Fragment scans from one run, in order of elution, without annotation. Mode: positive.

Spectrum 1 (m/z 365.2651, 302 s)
277.0628 5%,
291.2901 5%,
292.2919 8%,
293.2200 4%,
305.2530 7%,
307.2176 13%,
319.3502 5%,
320.2289 100%,
321.2188 5%,
347.3855 26%,
348.2548 9%

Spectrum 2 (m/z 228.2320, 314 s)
102.1182 4%,
136.1118 6%,
151.0865 5%,
155.1254 10%,
168.0163 6%,
170.0620 10%,
175.1790 21%,
193.2101 69%,
196.1985 5%,
210.1290 36%,
211.1521 100%

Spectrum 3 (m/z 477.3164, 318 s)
197.0817 10%,
211.2156 17%,
229.0468 18%,
251.1273 16%,
269.2110 11%,
271.2059 14%,
309.2180 14%,
315.2172 13%,
378.3480 16%,
383.3336 44%,
401.3383 38%,
416.9435 29%,
419.1977 72%,
433.1750 11%,
433.8599 12%,
442.2542 29%,
450.7784 17%,
459.2642 100%,
460.3785 72%,
464.3587 15%,
468.7793 46%,
469.5143 23%

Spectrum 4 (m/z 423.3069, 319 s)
137.0334 7%,
157.0883 11%,
179.0595 8%,
213.1569 14%,
215.0970 10%,
217.1315 7%,
291.1824 9%,
292.3009 8%,
293.2710 11%,
309.2242 9%,
313.2499 7%,
329.1783 7%,
347.2837 100%,
349.1884 6%,
363.1853 21%,
365.2456 57%,
366.1630 7%,
378.2407 53%,
387.3967 6%,
405.4367 74%,
406.3756 14%,
414.9108 12%

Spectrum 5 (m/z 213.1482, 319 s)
90.9739 4%,
95.0855 6%,
121.1015 7%,
123.1102 4%,
123.1161 4%,
125.0614 4%,
139.0753 8%,
139.1120 5%,
140.8708 4%,
149.0058 4%,
149.1326 19%,
167.1435 39%,
168.1565 4%,
177.1271 7%,
177.1646 8%,
185.0793 7%,
185.1536 31%,
195.1390 19%,
213.1502 100%

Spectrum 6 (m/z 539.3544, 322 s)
122.9714 16%,
157.0530 12%,
179.0563 9%,
181.1447 18%,
215.0480 66%,
273.2925 11%,
282.0504 8%,
283.0491 9%,
409.3894 9%,
411.3767 13%,
427.2624 15%,
443.7306 8%,
445.3270 57%,
451.0813 8%,
463.3089 100%,
479.0882 13%,
480.4279 11%,
481.3627 64%,
506.1213 23%,
521.3536 52%,
522.2045 39%,
523.1667 14%

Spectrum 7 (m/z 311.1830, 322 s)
93.9583 2%,
99.9134 2%,
101.9020 1%,
123.0418 5%,
128.9538 4%,
134.0836 2%,
137.0580 2%,
142.9383 2%,
155.1540 3%,
165.0904 3%,
179.1038 3%,
181.0851 3%,
221.1171 2%,
223.1314 5%,
237.1114 6%,
237.1460 5%,
253.1413 3%,
275.1909 1%,
276.2061 3%,
279.1550 3%,
293.1691 2%,
311.1827 100%

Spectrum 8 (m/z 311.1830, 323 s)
99.0368 6%,
123.0213 11%,
137.0267 7%,
140.1319 8%,
155.1709 13%,
165.0516 8%,
179.0540 15%,
181.1235 12%,
193.0491 6%,
195.1057 7%,
210.0938 8%,
223.1246 16%,
237.1134 23%,
251.2075 22%,
253.1747 7%,
265.3075 13%,
275.2419 20%,
276.2418 10%,
279.1885 13%,
283.2649 7%,
293.1898 100%,
294.2268 20%

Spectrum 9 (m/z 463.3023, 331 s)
157.0451 23%,
171.1326 20%,
172.1173 30%,
211.1118 13%,
255.1305 12%,
292.2458 16%,
305.1118 11%,
351.3309 12%,
364.4225 16%,
369.2873 15%,
387.3680 27%,
403.4358 16%,
404.7017 21%,
405.3618 59%,
420.3252 14%,
425.1010 14%,
432.3544 11%,
436.9872 12%,
445.4266 100%,
446.3032 73%,
454.2899 14%,
455.0195 25%

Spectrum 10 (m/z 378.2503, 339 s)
277.1550 5%,
286.1550 4%,
292.2021 37%,
332.2339 7%,
360.2285 100%

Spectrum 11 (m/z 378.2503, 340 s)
292.1751 100%,
360.2375 71%,
361.2224 12%

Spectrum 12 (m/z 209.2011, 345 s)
109.0894 5%,
113.1170 4%,
123.0885 30%,
135.0331 9%,
149.0103 39%,
151.1634 7%,
163.1582 7%,
165.1551 5%,
181.2202 8%,
191.0992 100%,
192.1433 6%

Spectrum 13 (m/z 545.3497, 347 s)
171.0556 16%,
255.1313 18%,
295.2605 13%,
297.3721 13%,
311.1783 21%,
355.3022 11%,
385.4716 19%,
389.1593 11%,
411.3715 11%,
413.2921 17%,
427.1636 14%,
429.2595 18%,
443.5331 14%,
471.3438 25%,
498.6096 22%,
501.2188 19%,
511.9792 13%,
513.3824 18%,
527.4977 100%,
528.3169 45%,
533.8154 11%,
537.5430 12%

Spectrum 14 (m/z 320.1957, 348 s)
115.0306 8%,
119.0553 5%,
153.1314 5%,
164.0062 5%,
218.2470 6%,
235.8987 17%,
237.0768 58%,
238.2676 6%,
246.1675 34%,
247.1375 7%,
253.2847 5%,
262.2761 6%,
263.3230 18%,
264.1566 46%,
273.2831 9%,
274.2387 8%,
275.2633 6%,
278.1477 7%,
278.9782 5%,
288.3524 5%,
302.3215 100%,
303.3276 94%

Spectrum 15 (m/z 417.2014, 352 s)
126.1491 12%,
172.1561 15%,
195.1378 11%,
197.1465 8%,
267.1843 8%,
269.0154 17%,
284.2502 12%,
297.2962 9%,
315.0254 12%,
318.3486 23%,
329.2223 10%,
332.9970 13%,
343.2589 9%,
357.3497 17%,
359.2468 15%,
368.4182 8%,
372.2532 26%,
373.3783 11%,
381.2290 12%,
385.4672 15%,
399.2053 100%,
409.0654 13%

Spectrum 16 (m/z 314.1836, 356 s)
216.1244 3%,
284.0556 69%,
314.1842 100%

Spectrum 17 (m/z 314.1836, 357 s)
167.0795 6%,
167.9547 6%,
186.1883 9%,
197.1942 14%,
201.1370 6%,
203.0490 12%,
213.8511 6%,
216.1346 18%,
240.2185 8%,
256.1003 9%,
269.3271 26%,
270.3215 6%,
272.2306 13%,
278.2583 17%,
279.2378 15%,
282.3031 6%,
284.2371 14%,
285.1593 17%,
286.3526 8%,
287.2715 8%,
296.2573 100%,
297.2856 64%

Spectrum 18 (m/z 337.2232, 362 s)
106.9790 5%,
109.0633 5%,
122.9785 9%,
136.8507 6%,
151.0713 6%,
211.1625 5%,
221.1226 5%,
223.0502 6%,
235.0743 7%,
237.1294 7%,
249.2119 7%,
263.1700 10%,
277.1263 43%,
279.1982 22%,
292.1398 33%,
293.0559 5%,
295.2470 6%,
301.3468 5%,
305.3642 13%,
309.2877 10%,
319.2478 100%,
320.2820 66%

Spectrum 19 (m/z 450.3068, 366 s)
243.2974 5%,
292.2368 12%,
337.2046 7%,
345.2889 5%,
348.2823 6%,
369.2348 8%,
378.2406 4%,
387.3828 6%,
390.3613 6%,
392.2478 100%,
393.1555 14%,
394.2326 34%,
395.2412 7%,
405.2981 5%,
415.3648 8%,
432.3667 35%,
433.3802 14%,
434.2627 5%,
441.3509 5%

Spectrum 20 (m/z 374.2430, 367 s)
263.1135 6%,
290.2491 5%,
291.2141 16%,
300.2237 6%,
319.1720 100%,
329.3859 4%,
356.3628 23%,
357.3021 11%

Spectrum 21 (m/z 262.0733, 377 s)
149.0597 1%,
233.0713 15%,
234.0770 5%,
262.0739 100%

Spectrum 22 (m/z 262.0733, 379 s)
128.8625 13%,
137.1049 13%,
149.0563 36%,
150.1375 18%,
165.0735 12%,
177.1038 18%,
179.9711 12%,
189.2122 14%,
201.1837 19%,
202.1592 11%,
203.1392 18%,
205.0995 20%,
216.1290 20%,
217.2223 14%,
219.2438 21%,
226.1459 16%,
230.1564 26%,
233.2120 35%,
234.2668 22%,
243.1848 100%,
244.2112 78%,
245.1302 60%

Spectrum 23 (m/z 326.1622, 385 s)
108.9911 4%,
195.9930 5%,
200.1294 5%,
208.1176 6%,
209.1597 5%,
219.0894 34%,
238.1418 7%,
239.1970 5%,
243.0825 35%,
251.0327 9%,
252.9178 5%,
266.0594 10%,
267.3065 9%,
273.1819 5%,
280.2403 7%,
281.1505 10%,
290.2072 14%,
291.1783 11%,
294.1706 9%,
298.2650 4%,
308.1907 100%,
309.1906 48%

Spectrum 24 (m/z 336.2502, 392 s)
83.0904 8%,
163.1340 8%,
169.0565 7%,
206.1237 7%,
231.0441 4%,
239.0870 5%,
252.1835 16%,
253.2299 5%,
265.0666 5%,
273.2863 4%,
276.1480 7%,
277.2673 9%,
278.2715 5%,
279.3384 4%,
290.2441 10%,
300.3208 7%,
304.2907 9%,
307.1219 4%,
318.2321 100%,
319.3553 26%

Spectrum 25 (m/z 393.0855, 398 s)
292.1671 10%,
293.1578 21%,
336.9897 100%,
348.2281 16%,
375.3184 5%,
393.0887 9%

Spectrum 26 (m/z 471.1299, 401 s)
195.0694 30%,
253.1665 7%,
293.2221 7%,
299.2250 11%,
313.2997 7%,
325.2442 7%,
327.3098 11%,
339.3384 13%,
355.2871 15%,
372.2182 7%,
397.3681 13%,
410.6505 14%,
411.3304 18%,
412.1593 18%,
413.2562 23%,
415.2562 17%,
426.7930 12%,
434.9528 12%,
452.6850 26%,
453.4937 100%,
454.3492 28%,
461.8523 7%

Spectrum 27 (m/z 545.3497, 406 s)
183.1432 16%,
237.1484 51%,
253.0110 21%,
295.2268 30%,
298.3729 17%,
311.2532 37%,
353.2556 28%,
369.2569 31%,
407.3344 15%,
409.6573 17%,
429.3264 82%,
469.2670 28%,
471.3939 16%,
485.4492 40%,
487.5439 48%,
499.2081 14%,
502.1384 22%,
510.3574 51%,
517.4557 21%,
526.7659 40%,
527.4551 100%,
528.2736 62%

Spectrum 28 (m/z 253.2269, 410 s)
123.1061 7%,
175.1151 9%,
177.1621 5%,
193.1327 11%,
195.1401 11%,
207.2211 11%,
211.1305 10%,
217.1937 25%,
225.1306 10%,
235.1696 100%,
236.1428 8%

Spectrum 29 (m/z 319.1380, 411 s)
263.0469 100%

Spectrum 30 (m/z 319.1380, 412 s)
261.0652 10%,
263.0159 100%,
273.1185 34%,
275.1407 5%,
276.9158 6%,
301.2000 19%,
302.2189 12%

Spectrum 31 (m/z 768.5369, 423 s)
299.0289 11%,
375.4010 14%,
392.3538 13%,
393.3071 11%,
398.3602 11%,
465.3487 40%,
485.2634 38%,
506.3440 17%,
560.0296 11%,
569.5396 11%,
597.9955 12%,
627.5297 14%,
670.6736 100%,
671.6938 14%,
674.8058 10%,
687.4260 12%,
708.6680 18%,
724.2785 11%,
726.3110 13%,
750.8078 39%,
751.7170 36%,
756.8419 16%

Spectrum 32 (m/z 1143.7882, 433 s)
542.3259 14%,
553.2319 13%,
682.1999 28%,
797.2877 13%,
808.5975 19%,
811.1946 30%,
844.0989 5%,
958.4449 25%,
1003.4365 100%,
1024.4441 18%,
1027.5610 26%,
1056.6676 62%,
1058.8632 50%,
1059.7526 10%,
1067.5638 12%,
1070.2811 22%,
1082.6823 11%,
1086.2972 20%,
1101.2761 50%,
1103.6381 51%,
1112.8153 63%,
1125.5992 35%

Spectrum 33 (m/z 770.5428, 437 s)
207.8809 42%,
394.4874 45%,
427.4417 44%,
463.3467 47%,
465.3213 50%,
481.4702 47%,
531.5363 58%,
585.5154 95%,
680.9643 50%,
685.2253 46%,
697.6259 61%,
709.1984 49%,
710.3574 71%,
711.2881 46%,
712.4338 59%,
713.3943 61%,
727.4332 43%,
739.2906 40%,
752.9042 83%,
753.6483 100%,
754.2729 73%,
759.2277 62%

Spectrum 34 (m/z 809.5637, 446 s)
208.0464 16%,
432.3249 12%,
433.2159 23%,
434.3365 100%,
525.4633 15%,
536.4435 10%,
603.6763 15%,
624.7603 23%,
625.6639 10%,
679.6240 9%,
722.6447 15%,
723.8415 17%,
727.3861 13%,
750.6523 10%,
766.0905 10%,
773.5475 13%,
774.4771 10%,
777.5558 12%,
778.4272 14%,
787.3942 16%,
790.8938 14%,
809.5731 26%

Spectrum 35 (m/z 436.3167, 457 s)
351.0521 5%,
352.1903 4%,
376.3067 25%,
377.3000 100%,
378.2932 22%,
380.3715 5%,
391.2949 6%,
418.4095 19%,
419.2468 11%

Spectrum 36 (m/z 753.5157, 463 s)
376.2598 59%,
377.2628 100%,
378.2661 61%

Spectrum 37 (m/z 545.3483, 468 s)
169.0594 12%,
170.1831 70%,
337.3124 7%,
360.1120 9%,
371.2654 8%,
376.3303 100%,
377.3064 7%,
378.2022 12%,
413.4399 7%,
460.7048 8%,
484.7083 14%,
485.3937 9%,
486.0856 11%,
487.3416 7%,
488.5221 6%,
489.2112 12%,
500.8216 20%,
503.2690 6%,
509.7976 7%,
519.1578 8%,
527.2457 54%,
528.4618 21%

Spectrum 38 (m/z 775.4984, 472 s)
398.2416 59%,
399.2448 100%,
400.2475 57%

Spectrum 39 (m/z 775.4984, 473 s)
398.2294 54%,
399.2513 100%,
400.2460 57%

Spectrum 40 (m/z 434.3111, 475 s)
376.2600 100%,
434.3130 46%

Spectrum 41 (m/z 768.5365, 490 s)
229.7834 11%,
367.4164 6%,
376.3663 74%,
392.7675 12%,
393.3978 100%,
465.3024 13%,
487.5447 6%,
504.4562 18%,
571.1388 8%,
581.4523 9%,
627.0956 6%,
627.7908 6%,
670.6656 36%,
694.5164 6%,
706.7832 7%,
715.5847 7%,
724.0296 17%,
725.4523 17%,
749.1666 8%,
750.4865 32%,
751.6227 85%,
768.5266 11%

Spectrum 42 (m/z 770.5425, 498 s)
362.7038 31%,
395.3791 31%,
465.2861 29%,
486.3251 23%,
531.3083 33%,
533.5203 22%,
563.7006 24%,
585.2800 33%,
631.1765 24%,
667.6447 23%,
672.7941 49%,
685.7928 53%,
695.3395 21%,
710.4898 27%,
715.3857 22%,
723.1725 24%,
728.5145 26%,
734.6348 37%,
748.1890 22%,
749.5243 24%,
752.0203 41%,
753.3977 100%

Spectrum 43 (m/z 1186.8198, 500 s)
499.5046 13%,
531.2516 13%,
699.3425 49%,
849.1780 23%,
877.4356 13%,
905.3445 16%,
918.6939 38%,
1033.4353 11%,
1056.6294 20%,
1060.6940 14%,
1067.8574 19%,
1100.0015 100%,
1104.4421 9%,
1126.3679 21%,
1127.6827 51%,
1128.7706 15%,
1143.2750 37%,
1151.7047 41%,
1169.5300 54%,
1170.1855 14%,
1183.5592 32%,
1186.8375 92%

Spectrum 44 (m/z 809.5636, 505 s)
207.9690 28%,
432.2422 20%,
433.2975 21%,
434.2886 100%,
603.6867 23%,
623.6482 20%,
624.8695 13%,
625.6127 16%,
646.4803 10%,
689.9133 15%,
712.7297 12%,
722.8925 31%,
723.8617 25%,
725.1541 11%,
728.5502 9%,
749.2505 9%,
750.3134 16%,
752.2821 11%,
765.2348 22%,
790.8902 10%,
791.6024 11%,
792.5441 14%

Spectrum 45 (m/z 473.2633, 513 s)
97.1024 12%,
146.1030 19%,
304.3345 18%,
341.3348 18%,
353.1562 17%,
371.3462 28%,
374.3071 86%,
376.4495 20%,
387.9132 22%,
397.0462 13%,
399.3494 12%,
413.1896 44%,
414.1581 13%,
415.1670 42%,
417.2968 100%,
427.2602 24%,
428.4696 21%,
430.2023 30%,
438.1455 30%,
454.7206 34%,
455.3418 86%,
456.2216 92%

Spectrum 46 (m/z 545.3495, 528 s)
170.1234 25%,
197.2072 14%,
239.2320 13%,
297.2290 15%,
313.2694 22%,
322.3407 12%,
325.2952 28%,
325.9384 17%,
377.2875 20%,
383.4672 18%,
414.3077 14%,
418.2001 18%,
443.0583 18%,
468.5284 19%,
469.2991 15%,
471.4606 34%,
485.3690 66%,
487.2775 100%,
509.5938 16%,
527.1622 98%,
528.3093 58%,
541.6273 15%

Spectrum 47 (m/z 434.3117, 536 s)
98.9850 6%,
115.0844 6%,
175.8617 4%,
175.8821 4%,
310.2182 6%,
322.8112 6%,
333.1464 7%,
350.2437 16%,
365.7562 5%,
376.2597 100%,
416.2893 25%,
426.9743 6%,
434.3142 33%

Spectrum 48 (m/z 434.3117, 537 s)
127.1170 4%,
321.0573 12%,
322.1474 4%,
323.0057 26%,
325.0633 8%,
332.2343 8%,
333.2906 6%,
335.2837 6%,
350.0995 4%,
374.2416 8%,
375.1422 6%,
376.3877 100%,
377.3513 6%,
378.2325 12%,
402.3338 5%,
405.0025 4%,
416.3955 71%,
417.3559 31%,
425.6539 12%

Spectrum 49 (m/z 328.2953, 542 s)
98.9838 28%,
105.0331 20%,
106.0698 10%,
125.0372 11%,
128.9551 11%,
142.1617 9%,
149.0597 19%,
149.1474 10%,
150.0632 23%,
180.1092 18%,
182.0102 9%,
184.8886 12%,
195.0379 15%,
205.0860 61%,
206.0897 100%,
226.8839 14%,
240.1620 12%,
243.0614 9%,
297.1135 9%,
310.1519 39%,
310.2688 11%

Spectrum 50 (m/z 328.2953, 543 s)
149.1070 10%,
150.0536 6%,
175.0008 5%,
177.0812 7%,
179.1994 8%,
205.0992 56%,
206.1211 69%,
207.0326 9%,
230.2578 6%,
239.1364 5%,
240.1777 11%,
251.1164 27%,
252.0370 6%,
253.0973 45%,
256.1568 10%,
267.2599 8%,
268.2861 19%,
292.2138 14%,
293.1474 9%,
297.2137 7%,
310.2539 100%,
311.3022 74%

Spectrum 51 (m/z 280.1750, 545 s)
88.9845 32%,
144.9564 70%,
150.9149 17%,
165.1539 4%,
206.0320 5%,
206.9887 17%,
245.1805 32%,
262.1607 27%,
263.1546 100%

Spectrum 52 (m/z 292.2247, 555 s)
159.0806 5%,
166.1346 4%,
170.0913 6%,
239.2812 6%,
246.1776 4%,
257.1698 18%,
274.1803 33%,
275.1824 100%

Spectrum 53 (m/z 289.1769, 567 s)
88.0787 18%,
106.0229 55%,
107.1032 9%,
123.0464 4%,
149.0406 16%,
167.0649 8%,
171.1405 5%,
191.0522 4%,
201.0891 5%,
227.1759 21%,
228.2090 16%,
229.1169 16%,
233.1449 7%,
243.2866 15%,
245.1650 8%,
247.2989 8%,
253.1066 12%,
261.1553 10%,
271.1820 100%,
272.2192 13%

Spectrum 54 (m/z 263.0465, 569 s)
123.1073 5%,
135.0403 5%,
141.0071 54%,
149.0211 16%,
163.0949 12%,
165.0771 6%,
175.0432 13%,
179.1503 4%,
187.1373 5%,
189.1534 5%,
191.1653 5%,
203.0762 6%,
205.0771 8%,
207.0571 30%,
217.1427 95%,
219.2170 6%,
221.0865 6%,
227.2593 5%,
235.2988 6%,
244.1372 21%,
245.1858 100%,
246.2104 6%

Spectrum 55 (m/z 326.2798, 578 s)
105.0354 13%,
149.0383 7%,
194.0661 5%,
200.9748 6%,
205.0606 89%,
206.0996 6%,
248.2493 5%,
249.0977 72%,
251.0360 46%,
252.1324 6%,
253.1966 8%,
266.1444 8%,
267.2071 14%,
268.3006 8%,
280.3477 10%,
281.1956 6%,
283.1659 5%,
290.2362 7%,
291.2133 13%,
294.1898 5%,
308.1924 69%,
309.1501 100%

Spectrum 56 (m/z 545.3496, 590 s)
213.0591 22%,
229.0025 19%,
272.2542 17%,
297.2608 25%,
376.2662 28%,
394.7385 29%,
433.2085 23%,
451.3780 22%,
460.0921 19%,
465.9214 16%,
469.3736 45%,
472.3622 18%,
485.4432 61%,
487.2578 50%,
488.5811 25%,
489.3156 23%,
501.0814 33%,
509.1398 20%,
510.2341 42%,
527.2429 100%,
528.2393 59%,
536.1923 27%

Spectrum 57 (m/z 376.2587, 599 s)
209.1736 7%,
264.1082 4%,
292.1818 7%,
293.1685 59%,
294.1542 6%,
302.2630 28%,
303.2258 4%,
319.1225 30%,
320.1138 100%,
358.2180 47%,
359.2274 7%

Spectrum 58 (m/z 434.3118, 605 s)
251.2958 24%,
310.3048 18%,
321.1522 52%,
322.0436 29%,
322.9661 44%,
332.1341 17%,
334.1725 27%,
349.2055 21%,
350.3275 33%,
374.3367 39%,
375.2188 19%,
376.3604 100%,
377.1680 31%,
378.1872 54%,
388.3890 35%,
389.3299 89%,
391.1107 25%,
398.2619 58%,
399.4203 21%,
402.2250 39%,
416.3396 90%,
417.3782 73%

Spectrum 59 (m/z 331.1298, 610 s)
83.0389 6%,
149.0957 6%,
165.1569 4%,
174.9824 66%,
181.1177 5%,
227.1421 8%,
231.0909 40%,
247.1981 5%,
253.0795 7%,
255.0044 4%,
270.3177 5%,
271.2824 20%,
275.0978 100%,
303.3452 4%,
313.2738 32%

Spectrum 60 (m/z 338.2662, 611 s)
138.8662 6%,
192.1509 6%,
196.0501 9%,
198.1235 5%,
215.1693 5%,
254.0871 5%,
278.1109 21%,
279.3187 12%,
280.2944 11%,
282.3197 5%,
296.1047 10%,
297.1241 7%,
320.2433 100%,
321.2233 67%

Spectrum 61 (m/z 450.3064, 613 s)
311.0571 10%,
390.2302 9%,
392.2717 100%,
394.1889 12%,
406.8047 4%,
414.7060 4%,
432.2924 26%,
433.3283 16%,
450.3078 15%

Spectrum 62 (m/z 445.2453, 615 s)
95.0354 18%,
149.0442 31%,
318.3954 22%,
329.3788 21%,
341.0184 100%,
347.7231 24%,
359.0265 45%,
369.0669 19%,
380.1685 22%

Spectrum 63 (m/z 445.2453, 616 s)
341.0318 5%,
363.0039 4%,
385.2434 10%,
387.6656 4%,
401.1198 4%,
427.1967 20%,
428.9753 100%,
436.8464 10%

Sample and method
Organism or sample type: Homo sapiens
Mass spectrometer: LTQ Orbitrap Velos
Preparation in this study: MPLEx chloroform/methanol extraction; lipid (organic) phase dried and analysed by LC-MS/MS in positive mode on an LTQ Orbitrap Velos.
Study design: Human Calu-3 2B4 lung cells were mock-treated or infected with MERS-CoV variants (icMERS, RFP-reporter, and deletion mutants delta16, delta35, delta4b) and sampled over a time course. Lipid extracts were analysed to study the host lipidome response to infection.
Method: lipidomics, positive mode
Material: Calu-3 2B4 cells
Time: 24 hours
Treatment: MERS-CoV expressing RFP infection
Data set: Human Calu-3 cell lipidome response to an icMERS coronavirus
